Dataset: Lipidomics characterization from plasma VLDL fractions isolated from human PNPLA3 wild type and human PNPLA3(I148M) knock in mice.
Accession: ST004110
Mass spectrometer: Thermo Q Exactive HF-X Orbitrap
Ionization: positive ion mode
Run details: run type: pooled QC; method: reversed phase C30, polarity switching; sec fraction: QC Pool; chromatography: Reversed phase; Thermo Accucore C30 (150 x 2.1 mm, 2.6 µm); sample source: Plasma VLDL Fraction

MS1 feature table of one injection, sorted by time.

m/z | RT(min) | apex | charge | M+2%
649.5196 | 20.96 | 4.7e5 | - | -
966.0397 | 20.96 | 4.7e5 | - | -
223.1916 | 20.96 | 4.6e5 | - | -
363.3101 | 20.96 | 4.2e5 | - | -
243.1451 | 20.96 | 3.9e5 | - | -
443.1828 | 20.96 | 3.8e5 | - | -
522.5083 | 20.96 | 3.7e5 | - | -
1022.1039 | 20.96 | 3.2e5 | - | -
717.6141 | 20.97 | 4.4e5 | - | -
283.0800 | 20.97 | 4.0e5 | - | -
983.9823 | 20.97 | 3.7e5 | - | -
578.5712 | 20.97 | 3.4e5 | - | -
227.1001 | 20.99 | 3.9e5 | - | -
1282.9021 | 21.00 | 7.8e5 | 1 | 78
891.7413 | 21.00 | 6.5e5 | 1 | -
376.3184 | 21.00 | 5.8e5 | - | -
215.0789 | 21.00 | 4.8e5 | - | -
979.7719 | 21.00 | 4.4e5 | - | -
938.0089 | 21.00 | 4.4e5 | - | -
658.5102 | 21.00 | 4.2e5 | - | -
566.5401 | 21.00 | 4.1e5 | - | -
876.7581 | 21.00 | 2.8e5 | - | -
931.8090 | 21.02 | 7.8e5 | 1 | -
986.8897 | 21.02 | 5.1e5 | - | -
759.2229 | 21.02 | 3.9e5 | - | -
551.2407 | 21.02 | 3.4e5 | - | -
582.5643 | 21.02 | 3.1e5 | - | -
758.7942 | 21.02 | 3.0e5 | - | -
989.8639 | 21.02 | 2.8e5 | - | -
406.3289 | 21.03 | 5.1e5 | - | -
680.5786 | 21.03 | 4.8e5 | - | -
685.4356 | 21.03 | 4.7e5 | - | -
353.1544 | 21.03 | 4.0e5 | - | -
406.3105 | 21.03 | 3.8e5 | - | -
204.1173 | 21.03 | 3.1e5 | - | -
354.3366 | 21.03 | 3.0e5 | - | -
285.1670 | 21.03 | 2.7e5 | - | -
691.6725 | 21.05 | 7.3e5 | - | -
240.1147 | 21.05 | 7.1e5 | - | -
759.6729 | 21.05 | 6.4e5 | - | -
